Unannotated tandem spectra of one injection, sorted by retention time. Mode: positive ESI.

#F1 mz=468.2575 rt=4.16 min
344.1727; 1000
285.1585; 242
345.1747; 188
343.1696; 178
286.1637; 106
225.1432; 62
271.1448; 54
180.1022; 50
182.0946; 37
283.1415; 37

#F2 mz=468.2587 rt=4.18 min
344.1736; 1000
285.1592; 315
345.1771; 254
343.1653; 180
110.0721; 91
271.1455; 66
156.0794; 50
286.1606; 42
171.1183; 39
278.1820; 31

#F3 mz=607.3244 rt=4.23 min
359.1607; 1000
465.2248; 239
482.2267; 214
360.1679; 211
464.2147; 199
358.1543; 167
343.1676; 80
357.1430; 70
344.1657; 69
483.2374; 65
421.2297; 63
466.2320; 63
589.3084; 62
330.1519; 61
467.2376; 58
271.1438; 49
348.2119; 47
180.1031; 44
129.0678; 44
227.0906; 37

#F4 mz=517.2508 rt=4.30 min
501.2473; 1000
439.1863; 988
502.2358; 811
120.0786; 800
458.2220; 765
181.1366; 706
391.1810; 706
457.2093; 706
381.0867; 670

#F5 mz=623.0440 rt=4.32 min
540.0054; 1000
477.9904; 429
558.0176; 274
475.9939; 185
393.9722; 149
415.9747; 129
541.0110; 128
455.9853; 119
331.9496; 61
289.9439; 61
413.9743; 55
351.9577; 51
353.9537; 45
478.9879; 43

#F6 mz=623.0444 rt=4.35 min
540.0050; 1000
477.9901; 387
558.0174; 333
415.9733; 194
393.9704; 177
455.9861; 172
541.0055; 172
475.9994; 168
413.9743; 106
465.2237; 99
351.9593; 88
331.9567; 81
464.2187; 76
373.1757; 73
457.9877; 68
311.9435; 60
478.9899; 59
416.9616; 53
289.9452; 52
352.9440; 50
589.3057; 50
559.0198; 50
353.9537; 47

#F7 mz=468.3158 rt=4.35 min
110.0718; 1000
156.0761; 823
422.3058; 663
346.1266; 384
328.1125; 249
180.0985; 220
423.3080; 161
95.0617; 153
157.0822; 119
109.1000; 98
347.1279; 97
121.0405; 91
389.2158; 84
163.1143; 83
285.1620; 80
81.0698; 78

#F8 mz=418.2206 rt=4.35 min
294.1357; 1000
295.1374; 275
249.1403; 109
235.1245; 108
293.1337; 79
180.1020; 74
307.1487; 67
283.1796; 58
120.0812; 53
107.0851; 52
124.0747; 51
365.0425; 44

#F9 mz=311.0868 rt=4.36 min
156.0767; 1000
108.0438; 655
92.0490; 380
156.0109; 298
154.0619; 245
218.0217; 169
173.0594; 102
245.1034; 97
127.0501; 92
230.0788; 81
80.0486; 79
157.0793; 71
141.0553; 70
93.0559; 53
155.0691; 49
68.0114; 47
124.0498; 44
65.0381; 43
99.0547; 41
82.0285; 34
109.0500; 31
224.9169; 31

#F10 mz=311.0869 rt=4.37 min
156.0765; 1000
108.0443; 513
92.0495; 372
156.0113; 235
154.0604; 124
173.0577; 123
141.0526; 90
157.0796; 73
245.1015; 70
218.0225; 70
155.0675; 57
80.0492; 53
230.0823; 51
109.0465; 42
124.0506; 35
110.0599; 32
65.0393; 30

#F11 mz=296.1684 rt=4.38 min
124.0758; 1000
110.0601; 404
285.1582; 297
125.0820; 235
164.0692; 111
96.0837; 108
284.1482; 100
212.1286; 76
224.1310; 72
126.0903; 69
211.1173; 67
94.0638; 64
79.0519; 62
232.9279; 59

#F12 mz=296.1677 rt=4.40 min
124.0749; 1000
125.0825; 596
110.0602; 332
164.0706; 278
285.1609; 216
96.0811; 177
225.1424; 153
283.1447; 139
211.1211; 129
271.1459; 103
180.1066; 91
136.0791; 89
189.0222; 86
126.0881; 73
284.1469; 65
207.0292; 64
286.1573; 54
91.0561; 44
269.1255; 42
120.0786; 41
226.1496; 39
111.0506; 37
79.0572; 36
187.0804; 36

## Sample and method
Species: Homo sapiens
Instrument: maXis
Preparation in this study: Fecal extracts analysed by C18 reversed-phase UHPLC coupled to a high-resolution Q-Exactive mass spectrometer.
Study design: Untargeted metabolomics of human fecal samples from people with inflammatory bowel disease (Crohn's disease, ulcerative colitis) and healthy people, to relate metabolite profiles to disease group and severity. Runs include extraction blanks, no-injection blanks and standard mixes.
Clinical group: Crohn's disease
Material: feces
Project: IBD Severity Part 2 Human Samples
MassIVE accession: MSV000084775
